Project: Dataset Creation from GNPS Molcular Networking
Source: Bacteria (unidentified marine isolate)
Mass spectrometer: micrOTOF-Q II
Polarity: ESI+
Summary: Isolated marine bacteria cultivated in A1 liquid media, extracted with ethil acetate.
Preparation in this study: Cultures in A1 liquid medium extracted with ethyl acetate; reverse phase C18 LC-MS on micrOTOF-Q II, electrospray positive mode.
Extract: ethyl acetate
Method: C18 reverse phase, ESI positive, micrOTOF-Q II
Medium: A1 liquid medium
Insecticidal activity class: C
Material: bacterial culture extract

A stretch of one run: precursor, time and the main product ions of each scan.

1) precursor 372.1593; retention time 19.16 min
```
    (372.158,90)
    (355.255,82)
    (354.283,34)
    (354.198,28)
    (353.276,69)
    (339.221,38)
    (339.146,37)
    (335.254,48)
    (328.115,50)
    (313.164,29)
    (294.181,32)
    (293.179,77)
    (288.085,49)
    (280.257,28)
    (278.148,41)
    (271.080,28)
    (270.084,100)
    (269.256,55)
    (268.261,85)
    (250.112,32)
    (107.091,57)
    (100.105,28)
```

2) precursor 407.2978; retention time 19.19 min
```
    (391.215,44)
    (390.247,64)
    (389.188,43)
    (380.200,46)
    (373.297,75)
    (372.252,100)
    (355.255,64)
    (354.278,55)
    (346.250,49)
    (337.250,71)
    (328.144,43)
    (327.216,45)
    (322.163,46)
    (319.231,42)
    (308.185,45)
    (307.205,45)
    (264.092,50)
    (164.067,48)
    (119.097,47)
    (113.028,47)
    (109.086,44)
    (95.083,48)
```

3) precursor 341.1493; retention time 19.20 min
```
    (341.150,100)
    (339.285,3)
    (339.138,2)
    (323.151,5)
    (322.148,4)
    (314.161,9)
    (313.151,24)
    (307.110,3)
    (298.129,10)
    (297.122,39)
    (284.161,2)
    (282.106,2)
    (271.102,5)
    (270.106,5)
    (269.093,4)
    (253.098,3)
    (146.054,2)
    (136.036,6)
    (118.058,3)
    (117.065,2)
    (96.078,3)
    (94.063,3)
```

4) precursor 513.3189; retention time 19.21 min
```
    (511.323,19)
    (497.289,7)
    (494.229,6)
    (493.310,7)
    (476.284,9)
    (475.275,6)
    (442.283,8)
    (355.256,6)
    (341.291,8)
    (340.287,20)
    (339.289,100)
    (295.072,6)
    (283.085,7)
    (273.062,6)
    (271.104,7)
    (269.146,11)
    (257.216,6)
    (112.084,7)
    (107.096,6)
    (105.067,28)
    (99.042,6)
    (98.979,19)
```

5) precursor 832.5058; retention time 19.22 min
```
    (817.476,32)
    (551.397,26)
    (509.443,22)
    (507.321,21)
    (444.294,26)
    (436.178,22)
    (428.310,22)
    (423.139,26)
    (421.101,22)
    (420.315,21)
    (414.233,26)
    (408.254,21)
    (401.236,23)
    (385.130,23)
    (357.204,21)
    (356.092,35)
    (336.102,21)
    (272.169,21)
    (165.078,24)
    (147.091,22)
    (105.065,100)
    (95.079,21)
```

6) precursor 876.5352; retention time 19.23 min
```
    (871.167,49)
    (862.506,66)
    (769.294,54)
    (716.286,49)
    (690.210,48)
    (514.315,42)
    (513.392,48)
    (486.188,57)
    (405.017,48)
    (399.121,51)
    (393.101,60)
    (375.156,53)
    (373.183,73)
    (364.189,82)
    (330.214,41)
    (323.093,50)
    (314.080,49)
    (302.171,46)
    (292.111,47)
    (268.140,45)
    (114.100,49)
    (105.072,100)
```

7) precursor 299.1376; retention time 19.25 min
```
    (283.222,69)
    (282.168,35)
    (281.212,46)
    (280.173,37)
    (269.099,31)
    (268.089,47)
    (261.162,34)
    (257.074,47)
    (239.100,39)
    (133.083,47)
    (126.082,44)
    (121.106,46)
    (119.061,100)
    (118.054,48)
    (115.044,48)
    (107.050,52)
    (106.058,57)
    (105.049,67)
    (103.063,42)
    (93.060,36)
    (91.046,93)
    (90.897,39)
```

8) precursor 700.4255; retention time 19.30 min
```
    (700.427,100)
    (698.513,11)
    (698.304,7)
    (685.410,10)
    (684.405,12)
    (683.641,8)
    (683.411,38)
    (639.382,14)
    (459.401,7)
    (453.307,7)
    (429.186,7)
    (388.277,10)
    (357.197,7)
    (352.042,10)
    (312.130,16)
    (309.185,15)
    (307.103,9)
    (294.125,7)
    (269.148,15)
    (235.144,7)
    (113.094,7)
    (105.069,82)
```

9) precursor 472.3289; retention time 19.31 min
```
    (457.215,25)
    (456.246,17)
    (455.286,41)
    (454.341,56)
    (446.696,19)
    (444.349,40)
    (437.324,18)
    (411.264,17)
    (395.222,17)
    (390.110,19)
    (387.918,16)
    (360.032,17)
    (345.266,25)
    (339.245,18)
    (328.251,100)
    (311.184,19)
    (288.052,64)
    (272.162,21)
    (258.034,60)
    (109.094,19)
    (107.048,29)
    (105.069,36)
```

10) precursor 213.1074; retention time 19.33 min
```
    (183.129,23)
    (154.084,25)
    (144.053,18)
    (142.053,27)
    (134.055,19)
    (130.056,17)
    (126.032,19)
    (119.049,21)
    (118.913,15)
    (117.093,21)
    (116.057,16)
    (115.051,100)
    (114.087,36)
    (105.062,27)
    (103.045,55)
    (102.044,21)
    (101.055,36)
    (95.066,13)
    (93.048,10)
    (92.049,14)
    (91.053,22)
    (63.066,18)
```

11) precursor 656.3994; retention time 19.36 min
```
    (656.400,100)
    (654.326,29)
    (653.413,15)
    (650.845,13)
    (641.438,16)
    (639.361,55)
    (613.092,15)
    (535.309,16)
    (522.384,17)
    (519.287,18)
    (455.101,14)
    (405.146,22)
    (402.090,17)
    (387.132,19)
    (366.265,15)
    (338.159,15)
    (314.201,17)
    (303.133,13)
    (295.133,15)
    (292.148,14)
    (280.142,22)
    (121.094,14)
```

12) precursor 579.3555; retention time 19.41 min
```
    (577.265,16)
    (576.337,12)
    (562.397,19)
    (561.245,15)
    (489.274,18)
    (402.121,22)
    (373.178,10)
    (354.258,12)
    (337.258,14)
    (335.101,16)
    (316.120,11)
    (313.173,11)
    (304.185,11)
    (298.088,10)
    (297.162,10)
    (269.154,16)
    (260.119,12)
    (259.098,16)
    (134.083,13)
    (121.061,17)
    (105.067,100)
    (93.060,15)
```

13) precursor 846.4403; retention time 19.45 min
```
    (437.195,18)
    (434.245,6)
    (433.243,13)
    (432.238,17)
    (417.215,19)
    (416.214,67)
    (415.211,100)
    (386.271,2)
    (282.135,3)
    (281.142,4)
    (136.085,3)
    (135.079,9)
    (120.087,6)
    (119.084,36)
    (111.044,3)
    (107.087,5)
```

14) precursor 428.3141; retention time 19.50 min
```
    (428.308,100)
    (426.266,36)
    (410.259,23)
    (394.306,22)
    (388.245,27)
    (373.288,28)
    (372.026,23)
    (355.311,24)
    (354.123,21)
    (290.138,21)
    (287.224,25)
    (286.221,29)
    (277.215,22)
    (277.096,20)
    (273.133,21)
    (271.197,24)
    (256.089,24)
    (253.976,22)
    (135.089,24)
    (122.065,22)
    (107.076,24)
    (91.052,23)
```

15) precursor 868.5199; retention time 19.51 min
```
    (701.873,19)
    (502.307,14)
    (464.306,15)
    (457.399,30)
    (456.281,22)
    (440.280,15)
    (437.186,68)
    (435.208,14)
    (434.244,38)
    (433.240,88)
    (432.228,45)
    (428.304,14)
    (417.225,40)
    (416.212,72)
    (415.210,100)
    (405.281,18)
    (384.160,15)
    (299.104,17)
    (120.090,19)
    (119.088,49)
    (107.977,14)
    (107.096,14)
```

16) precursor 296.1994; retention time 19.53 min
```
    (296.201,100)
    (173.081,5)
    (172.077,36)
    (155.060,4)
    (146.060,1)
    (145.081,6)
    (144.081,43)
    (143.073,14)
    (142.066,1)
    (132.044,2)
    (131.081,1)
    (130.060,2)
    (128.053,5)
    (119.061,1)
    (118.065,11)
    (117.067,23)
    (116.048,1)
    (115.053,11)
    (105.069,1)
    (104.051,1)
    (103.053,4)
    (91.052,2)
```

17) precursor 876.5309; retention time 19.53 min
```
    (860.539,75)
    (607.253,45)
    (487.327,53)
    (469.245,54)
    (465.304,52)
    (459.266,100)
    (446.340,72)
    (445.288,49)
    (438.167,51)
    (429.309,52)
    (415.201,75)
    (414.108,43)
    (387.166,46)
    (377.147,51)
    (367.128,46)
    (363.126,50)
    (350.296,43)
    (300.261,48)
    (271.161,43)
    (133.078,55)
    (121.066,44)
    (105.061,52)
```

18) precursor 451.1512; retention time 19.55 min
```
    (451.151,100)
    (449.288,7)
    (435.292,5)
    (417.296,6)
    (415.319,6)
    (414.294,20)
    (401.260,13)
    (373.269,6)
    (372.288,5)
    (355.263,47)
    (347.091,5)
    (316.159,9)
    (311.260,8)
    (145.099,7)
    (138.093,14)
    (119.083,5)
    (109.101,4)
    (108.046,25)
    (107.078,5)
    (105.084,6)
    (103.044,5)
    (93.068,5)
```

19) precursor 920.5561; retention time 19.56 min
```
    (907.635,39)
    (723.624,45)
    (650.112,46)
    (630.262,41)
    (619.992,50)
    (618.250,43)
    (549.212,45)
    (533.293,100)
    (491.156,45)
    (486.317,56)
    (473.126,83)
    (469.209,66)
    (464.238,47)
    (461.270,38)
    (443.143,51)
    (440.206,48)
    (436.111,39)
    (413.266,41)
    (365.163,39)
    (322.938,39)
    (292.090,42)
    (284.333,50)
```

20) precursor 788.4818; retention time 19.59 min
```
    (788.483,100)
    (773.455,7)
    (772.458,18)
    (771.448,30)
    (667.396,3)
    (579.108,3)
    (445.250,6)
    (441.273,5)
    (414.201,4)
    (401.232,3)
    (353.228,3)
    (345.235,3)
    (339.153,3)
    (337.073,3)
    (314.132,6)
    (270.158,4)
    (133.089,5)
    (130.035,6)
    (121.064,29)
    (106.072,6)
    (105.068,40)
    (103.053,5)
```

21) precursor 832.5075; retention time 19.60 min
```
    (832.502,100)
    (817.488,43)
    (816.464,30)
    (815.458,18)
    (515.280,14)
    (487.329,13)
    (446.238,15)
    (445.263,17)
    (440.163,14)
    (426.056,14)
    (391.294,21)
    (390.290,20)
    (379.148,16)
    (353.200,21)
    (345.073,18)
    (337.243,13)
    (296.201,32)
    (121.072,16)
    (106.073,19)
    (105.066,45)
    (103.051,38)
    (97.062,14)
```

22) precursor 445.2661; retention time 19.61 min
```
    (445.269,100)
    (443.280,11)
    (428.256,12)
    (427.399,3)
    (427.255,45)
    (420.136,3)
    (318.222,5)
    (317.222,22)
    (316.125,3)
    (309.125,3)
    (300.219,5)
    (299.215,18)
    (291.161,3)
    (290.225,3)
    (287.104,3)
    (129.058,3)
    (121.081,4)
    (120.039,4)
    (112.085,3)
    (107.064,3)
    (105.068,5)
    (103.050,7)
```

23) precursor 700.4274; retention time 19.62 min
```
    (700.425,100)
    (697.487,4)
    (685.430,4)
    (684.395,21)
    (683.406,51)
    (595.345,3)
    (580.348,3)
    (579.344,5)
    (489.292,3)
    (445.253,5)
    (403.227,3)
    (401.225,3)
    (397.243,3)
    (374.120,3)
    (313.165,4)
    (312.134,17)
    (290.112,3)
    (270.151,3)
    (147.073,3)
    (121.064,9)
    (105.066,30)
    (103.049,5)
```

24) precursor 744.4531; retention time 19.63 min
```
    (744.454,100)
    (742.357,5)
    (741.444,3)
    (728.425,15)
    (727.431,37)
    (668.643,5)
    (623.388,5)
    (489.288,5)
    (445.252,6)
    (426.280,3)
    (425.217,5)
    (416.113,3)
    (413.261,3)
    (349.159,3)
    (341.114,6)
    (313.167,6)
    (296.210,3)
    (147.077,8)
    (121.064,29)
    (117.075,4)
    (106.071,10)
    (105.067,37)
```

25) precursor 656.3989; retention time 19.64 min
```
    (656.399,78)
    (654.375,6)
    (654.285,4)
    (641.388,7)
    (640.374,27)
    (639.374,100)
    (536.310,4)
    (535.309,13)
    (489.275,8)
    (445.270,9)
    (413.281,5)
    (357.183,6)
    (342.122,9)
    (341.109,46)
    (337.226,5)
    (316.220,5)
    (313.180,13)
    (309.184,7)
    (296.183,5)
    (269.151,11)
    (121.061,26)
    (105.068,42)
```

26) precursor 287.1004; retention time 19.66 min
```
    (285.112,16)
    (274.107,10)
    (270.240,33)
    (270.112,22)
    (269.082,11)
    (227.192,9)
    (178.057,10)
    (167.183,9)
    (129.078,14)
    (125.003,8)
    (123.033,12)
    (122.068,13)
    (119.058,12)
    (111.105,15)
    (109.128,14)
    (108.085,14)
    (107.086,20)
    (106.081,100)
    (105.969,6)
    (105.079,11)
    (97.103,12)
    (88.073,10)
```

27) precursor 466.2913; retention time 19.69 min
```
    (464.229,60)
    (449.158,72)
    (437.182,51)
    (436.187,48)
    (428.302,42)
    (407.183,35)
    (402.091,31)
    (341.287,36)
    (341.146,56)
    (334.161,31)
    (327.117,38)
    (322.121,49)
    (309.130,32)
    (294.273,37)
    (287.114,35)
    (274.111,41)
    (260.078,36)
    (109.100,100)
    (109.049,34)
    (108.072,47)
    (106.070,53)
    (105.065,100)
```

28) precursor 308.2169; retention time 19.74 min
```
    (308.218,58)
    (296.161,7)
    (296.039,15)
    (295.049,100)
    (294.883,5)
    (292.218,5)
    (291.176,6)
    (290.175,19)
    (277.048,25)
    (275.190,10)
    (268.065,9)
    (267.060,84)
    (265.154,5)
    (264.085,4)
    (257.170,5)
    (256.223,5)
    (249.042,14)
    (248.046,27)
    (217.154,5)
    (216.261,6)
    (207.162,4)
    (153.091,5)
```

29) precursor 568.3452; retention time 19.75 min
```
    (552.313,26)
    (551.318,39)
    (549.190,18)
    (547.377,17)
    (499.291,15)
    (447.255,24)
    (414.158,12)
    (371.284,15)
    (355.265,16)
    (317.131,12)
    (315.137,13)
    (314.183,12)
    (313.176,14)
    (310.225,13)
    (281.112,17)
    (265.166,21)
    (146.049,12)
    (128.062,11)
    (121.063,17)
    (107.087,18)
    (106.075,16)
    (105.067,100)
```

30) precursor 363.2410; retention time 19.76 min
```
    (361.244,100)
    (345.971,15)
    (345.260,16)
    (344.115,15)
    (343.242,40)
    (336.191,16)
    (330.142,16)
    (305.170,19)
    (304.189,22)
    (297.106,18)
    (295.358,20)
    (295.225,22)
    (287.201,17)
    (286.196,22)
    (283.100,20)
    (279.201,16)
    (259.128,19)
    (135.077,15)
    (131.083,18)
    (105.069,32)
    (95.078,27)
    (91.049,48)
```

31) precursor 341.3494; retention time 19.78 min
```
    (341.351,100)
    (303.134,2)
    (298.312,2)
    (297.300,10)
    (297.116,2)
    (296.295,78)
    (294.190,2)
```

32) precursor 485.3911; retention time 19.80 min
```
    (485.394,100)
    (483.292,4)
    (469.296,3)
    (467.299,3)
    (466.301,11)
    (454.125,4)
    (453.198,3)
    (408.179,3)
    (351.210,4)
    (349.124,2)
    (343.294,3)
    (321.115,3)
    (313.268,8)
    (295.222,4)
    (268.091,2)
    (159.112,2)
    (142.099,2)
    (130.063,2)
    (129.098,3)
    (119.086,3)
    (118.050,2)
    (97.071,3)
```

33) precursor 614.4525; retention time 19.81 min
```
    (614.449,83)
    (612.390,100)
    (599.386,38)
    (598.384,67)
    (595.352,37)
    (491.197,41)
    (463.302,41)
    (443.319,40)
    (415.302,38)
    (388.290,38)
    (387.196,43)
    (373.278,37)
    (354.265,37)
    (330.202,56)
    (315.244,48)
    (291.213,88)
    (289.194,41)
    (273.125,53)
    (130.035,63)
    (109.115,50)
    (105.068,83)
    (103.051,41)
```

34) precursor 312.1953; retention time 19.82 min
```
    (312.196,100)
    (188.074,10)
    (160.075,5)
    (146.058,6)
    (145.051,3)
    (143.071,5)
    (142.063,2)
    (135.064,4)
    (134.060,37)
    (132.078,9)
    (130.051,3)
    (128.049,3)
    (118.063,11)
    (117.056,25)
    (116.051,12)
    (115.054,6)
    (107.068,3)
    (106.064,20)
    (105.065,3)
    (103.052,3)
    (102.043,3)
    (91.051,7)
```

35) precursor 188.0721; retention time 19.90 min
```
    (145.058,7)
    (143.070,9)
    (134.055,12)
    (132.078,6)
    (130.068,12)
    (129.050,16)
    (128.053,31)
    (127.077,4)
    (120.142,3)
    (118.052,5)
    (117.055,62)
    (116.041,7)
    (115.054,17)
    (114.035,8)
    (112.017,7)
    (107.999,7)
    (105.050,14)
    (103.043,27)
    (102.045,100)
    (101.038,6)
    (89.036,22)
    (85.003,9)
```

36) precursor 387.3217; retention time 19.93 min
```
    (385.229,13)
    (371.307,3)
    (370.313,36)
    (369.314,100)
    (368.249,4)
    (352.310,11)
    (351.310,15)
    (334.253,3)
    (281.227,9)
    (274.207,3)
    (269.220,3)
    (256.102,3)
    (253.191,6)
    (157.104,3)
    (143.091,3)
    (131.083,7)
    (121.099,4)
    (119.082,7)
    (115.054,4)
    (109.098,5)
    (107.092,4)
    (105.072,16)
```

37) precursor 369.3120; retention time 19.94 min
```
    (367.234,94)
    (352.252,52)
    (350.249,33)
    (334.301,32)
    (329.080,32)
    (322.195,35)
    (312.164,43)
    (311.199,39)
    (309.248,33)
    (307.220,37)
    (292.172,34)
    (289.250,36)
    (275.296,35)
    (267.212,42)
    (266.094,39)
    (139.114,46)
    (136.081,38)
    (121.067,32)
    (107.095,87)
    (105.068,100)
    (101.073,36)
    (100.077,32)
```

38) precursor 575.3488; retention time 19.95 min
```
    (575.351,100)
    (573.212,10)
    (560.402,6)
    (559.319,22)
    (558.354,10)
    (557.334,85)
    (541.336,5)
    (540.315,10)
    (539.330,29)
    (338.097,6)
    (335.165,6)
    (326.149,9)
    (325.165,6)
    (314.286,6)
    (312.190,7)
    (293.196,6)
    (262.108,8)
    (139.053,7)
    (131.136,5)
    (126.036,21)
    (105.063,10)
    (91.060,6)
```

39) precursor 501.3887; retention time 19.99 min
```
    (501.386,100)
    (499.367,2)
    (499.199,2)
    (485.387,2)
    (485.132,3)
    (484.354,5)
    (483.354,6)
    (482.324,2)
    (466.280,3)
    (407.295,2)
    (367.228,2)
    (327.206,3)
    (326.159,23)
    (310.174,6)
    (309.174,2)
    (308.132,2)
    (292.164,4)
    (154.087,8)
    (119.080,2)
    (112.096,2)
    (110.060,9)
    (107.088,5)
```

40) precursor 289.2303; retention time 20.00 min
```
    (287.084,39)
    (278.090,9)
    (274.832,17)
    (274.189,37)
    (182.871,16)
    (163.060,28)
    (159.111,50)
    (128.064,39)
    (121.101,19)
    (119.076,77)
    (116.072,24)
    (115.059,28)
    (109.107,45)
    (107.074,80)
    (106.072,71)
    (105.067,100)
    (104.066,39)
    (103.051,39)
    (97.063,11)
    (95.081,89)
    (91.055,41)
    (90.025,20)
```

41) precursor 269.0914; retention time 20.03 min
```
    (269.094,100)
    (267.122,20)
    (255.063,16)
    (254.076,9)
    (253.032,18)
    (252.117,20)
    (251.104,12)
    (244.037,10)
    (170.089,18)
    (166.066,19)
    (154.196,7)
    (136.070,22)
    (128.055,37)
    (119.060,21)
    (106.023,19)
    (105.041,23)
    (104.046,18)
    (91.048,39)
```

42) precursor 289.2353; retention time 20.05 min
```
    (275.097,19)
    (274.186,64)
    (271.237,37)
    (206.150,37)
    (143.080,32)
    (142.077,48)
    (137.162,17)
    (136.858,10)
    (136.146,10)
    (135.113,65)
    (132.828,17)
    (131.101,9)
    (121.097,66)
    (109.094,59)
    (107.082,35)
    (107.045,40)
    (105.069,75)
    (103.048,100)
    (95.084,66)
    (92.046,31)
    (91.049,72)
```

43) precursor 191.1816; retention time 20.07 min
```
    (149.108,10)
    (148.162,8)
    (136.157,4)
    (135.117,38)
    (130.068,5)
    (128.055,8)
    (120.088,10)
    (119.081,29)
    (118.078,7)
    (117.084,8)
    (116.064,14)
    (115.053,9)
    (109.094,18)
    (108.053,10)
    (107.088,25)
    (107.008,2)
    (105.069,100)
    (103.050,38)
    (95.080,11)
    (93.066,17)
    (91.047,49)
```

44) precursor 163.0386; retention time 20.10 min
```
    (135.040,17)
    (129.076,31)
    (105.065,100)
    (103.038,25)
    (96.982,12)
    (92.035,19)
```

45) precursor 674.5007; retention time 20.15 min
```
    (674.494,100)
    (672.476,24)
    (671.515,8)
    (658.496,23)
    (657.482,45)
    (588.797,8)
    (542.330,8)
    (537.331,9)
    (457.139,8)
    (453.230,14)
    (409.821,9)
    (407.297,16)
    (387.297,9)
    (368.234,8)
    (349.245,8)
    (324.199,8)
    (319.204,20)
    (292.216,10)
    (291.232,22)
    (269.181,11)
    (266.026,9)
    (117.082,15)
```

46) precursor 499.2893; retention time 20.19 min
```
    (497.276,7)
    (481.284,6)
    (466.285,7)
    (463.305,7)
    (435.783,6)
    (386.251,6)
    (385.241,8)
    (365.094,8)
    (362.306,6)
    (327.152,25)
    (326.155,100)
    (310.177,22)
    (309.151,14)
    (308.148,8)
    (294.089,6)
    (290.075,7)
    (283.158,6)
    (276.092,6)
    (120.065,6)
    (117.069,6)
    (106.030,6)
    (105.074,6)
```

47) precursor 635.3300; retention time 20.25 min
```
    (633.400,8)
    (633.225,8)
    (558.191,10)
    (497.375,7)
    (485.735,7)
    (459.123,11)
    (415.140,7)
    (405.151,7)
    (394.102,21)
    (391.134,9)
    (387.149,8)
    (376.081,11)
    (372.116,8)
    (367.121,7)
    (366.107,12)
    (337.182,6)
    (325.190,7)
    (322.075,7)
    (319.199,24)
    (301.196,12)
    (300.191,100)
    (282.174,15)
```

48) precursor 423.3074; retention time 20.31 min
```
    (405.233,36)
    (390.237,34)
    (387.300,41)
    (371.284,26)
    (370.284,39)
    (369.277,100)
    (362.240,30)
    (359.270,28)
    (354.354,30)
    (338.265,49)
    (321.124,32)
    (310.263,32)
    (304.148,27)
    (292.169,32)
    (285.207,34)
    (267.237,39)
    (132.082,40)
    (130.106,27)
    (123.071,28)
    (119.084,55)
    (107.084,27)
    (105.067,76)
```

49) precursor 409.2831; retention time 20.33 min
```
    (409.285,100)
    (407.289,1)
    (390.257,1)
    (371.292,1)
    (358.280,8)
    (357.278,19)
    (355.277,1)
    (340.274,1)
    (339.276,3)
    (337.263,1)
    (321.256,1)
    (241.092,1)
    (195.098,1)
    (169.079,1)
    (168.062,1)
    (135.122,1)
    (115.048,1)
    (109.101,1)
    (107.085,2)
    (105.070,1)
    (95.082,1)
    (93.063,1)
```

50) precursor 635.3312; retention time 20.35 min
```
    (633.414,7)
    (559.186,9)
    (558.185,15)
    (459.126,26)
    (431.142,12)
    (417.116,7)
    (413.279,6)
    (404.143,6)
    (399.270,8)
    (395.110,10)
    (394.111,35)
    (387.288,23)
    (387.127,8)
    (376.095,14)
    (369.287,18)
    (366.112,12)
    (360.119,7)
    (357.267,6)
    (348.095,7)
    (301.201,11)
    (300.192,100)
    (282.182,12)
```

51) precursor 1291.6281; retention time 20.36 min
```
    (1291.636,100)
    (1288.630,2)
    (1272.664,2)
    (1271.660,4)
    (1270.670,3)
    (1180.530,2)
    (1179.565,3)
    (1178.560,7)
    (897.533,2)
    (895.543,2)
    (872.531,2)
    (871.466,3)
    (869.523,2)
    (868.459,2)
    (867.559,2)
    (858.377,3)
    (797.329,2)
    (503.243,4)
    (460.130,3)
    (459.124,2)
    (445.291,2)
    (300.193,3)
```

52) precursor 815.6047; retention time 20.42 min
```
    (440.340,4)
    (425.308,3)
    (424.314,3)
    (423.313,6)
    (407.306,3)
    (406.301,10)
    (405.300,31)
    (389.306,10)
    (388.290,62)
    (387.289,100)
    (371.282,8)
    (370.282,38)
    (369.279,79)
    (358.273,5)
    (357.289,4)
    (338.251,6)
    (337.249,7)
    (327.244,2)
    (319.241,7)
    (275.190,3)
    (115.075,2)
    (95.084,2)
```

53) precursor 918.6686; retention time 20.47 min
```
    (902.649,15)
    (868.585,9)
    (867.595,32)
    (530.269,15)
    (501.308,39)
    (500.291,31)
    (499.291,63)
    (499.017,11)
    (498.379,47)
    (497.363,73)
    (496.356,37)
    (446.301,34)
    (445.301,100)
    (444.323,32)
    (443.322,29)
    (427.333,14)
    (426.306,71)
    (425.299,16)
    (369.276,9)
    (339.242,19)
    (337.264,8)
    (321.263,9)
```

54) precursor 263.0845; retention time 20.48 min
```
    (214.069,5)
    (186.067,4)
    (185.074,4)
    (168.070,3)
    (167.057,26)
    (166.047,8)
    (156.018,3)
    (141.049,14)
    (140.049,100)
    (130.158,4)
    (114.057,6)
    (113.037,24)
    (111.093,4)
    (107.080,4)
    (106.072,3)
    (105.065,5)
    (104.049,5)
    (103.040,4)
    (99.025,4)
    (95.082,5)
    (91.058,4)
    (90.997,3)
```

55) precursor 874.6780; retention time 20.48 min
```
    (858.625,59)
    (484.325,23)
    (484.226,24)
    (469.162,21)
    (455.302,62)
    (454.435,23)
    (454.264,34)
    (453.368,100)
    (452.370,45)
    (445.285,25)
    (441.330,57)
    (440.330,30)
    (418.314,22)
    (417.340,29)
    (400.325,32)
    (399.112,22)
    (382.305,28)
    (381.314,35)
    (370.282,47)
    (369.275,77)
    (363.308,25)
    (109.099,28)
```

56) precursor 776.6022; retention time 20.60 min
```
    (760.594,19)
    (759.594,16)
    (555.287,8)
    (469.257,8)
    (463.155,8)
    (455.308,8)
    (443.276,8)
    (442.337,8)
    (441.332,32)
    (440.338,62)
    (432.075,9)
    (420.301,8)
    (388.292,12)
    (387.285,39)
    (371.276,13)
    (370.279,19)
    (369.288,35)
    (360.259,19)
    (359.252,100)
    (319.233,10)
    (301.256,10)
    (283.237,13)
```

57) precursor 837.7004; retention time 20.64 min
```
    (502.327,22)
    (501.326,39)
    (449.240,6)
    (407.169,7)
    (406.226,7)
    (404.257,7)
    (403.348,17)
    (402.344,100)
    (401.345,100)
    (387.282,9)
    (384.334,71)
    (383.327,87)
    (365.315,7)
    (362.250,12)
    (361.236,18)
    (328.268,10)
    (315.257,6)
    (274.231,9)
    (273.219,9)
    (271.202,9)
    (133.096,6)
    (123.117,15)
```

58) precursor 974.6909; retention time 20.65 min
```
    (959.686,4)
    (958.668,5)
    (502.326,5)
    (501.315,35)
    (500.341,3)
    (499.387,4)
    (498.358,11)
    (497.366,81)
    (496.364,100)
    (479.332,7)
    (461.320,4)
    (445.324,8)
    (444.315,23)
    (443.315,40)
    (428.310,3)
    (427.311,12)
    (426.310,46)
    (425.305,59)
    (355.249,3)
    (338.254,9)
    (337.250,20)
    (319.246,4)
```

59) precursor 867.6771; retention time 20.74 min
```
    (780.377,15)
    (672.153,18)
    (595.252,14)
    (545.279,18)
    (478.401,14)
    (457.220,19)
    (455.304,18)
    (438.123,40)
    (436.325,32)
    (435.336,40)
    (435.123,21)
    (434.327,38)
    (432.142,23)
    (423.175,16)
    (418.410,19)
    (417.315,68)
    (416.315,100)
    (406.812,18)
    (345.169,14)
    (342.286,17)
    (330.136,14)
    (323.294,18)
```

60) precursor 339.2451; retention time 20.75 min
```
    (337.204,81)
    (331.093,20)
    (325.205,26)
    (324.179,13)
    (323.225,13)
    (322.334,15)
    (320.171,14)
    (311.273,17)
    (310.304,14)
    (310.142,18)
    (304.218,19)
    (303.231,14)
    (296.292,100)
    (293.162,15)
    (285.259,15)
    (281.160,16)
    (255.215,15)
    (121.091,18)
    (112.043,19)
    (111.044,13)
    (109.094,22)
    (107.054,16)
```

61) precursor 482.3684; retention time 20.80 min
```
    (480.290,24)
    (466.334,43)
    (464.328,26)
    (463.275,42)
    (444.185,21)
    (433.114,26)
    (425.260,20)
    (422.125,25)
    (373.203,19)
    (371.259,25)
    (369.275,100)
    (351.186,19)
    (337.239,27)
    (324.094,20)
    (296.184,21)
    (295.136,20)
    (272.100,20)
    (268.142,20)
    (166.091,26)
    (115.073,54)
    (105.066,19)
    (99.082,27)
```

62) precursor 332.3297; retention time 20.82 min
```
    (332.330,100)
    (92.053,1)
    (91.051,11)
```

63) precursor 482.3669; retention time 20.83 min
```
    (480.223,56)
    (466.351,82)
    (465.343,100)
    (463.199,38)
    (462.238,37)
    (439.119,67)
    (386.323,35)
    (380.236,36)
    (370.286,69)
    (369.287,75)
    (359.229,45)
    (350.180,36)
    (313.202,42)
    (310.191,37)
    (309.217,77)
    (274.079,48)
    (273.237,42)
    (157.122,57)
    (117.086,64)
    (115.076,69)
    (99.081,60)
    (93.058,43)
```
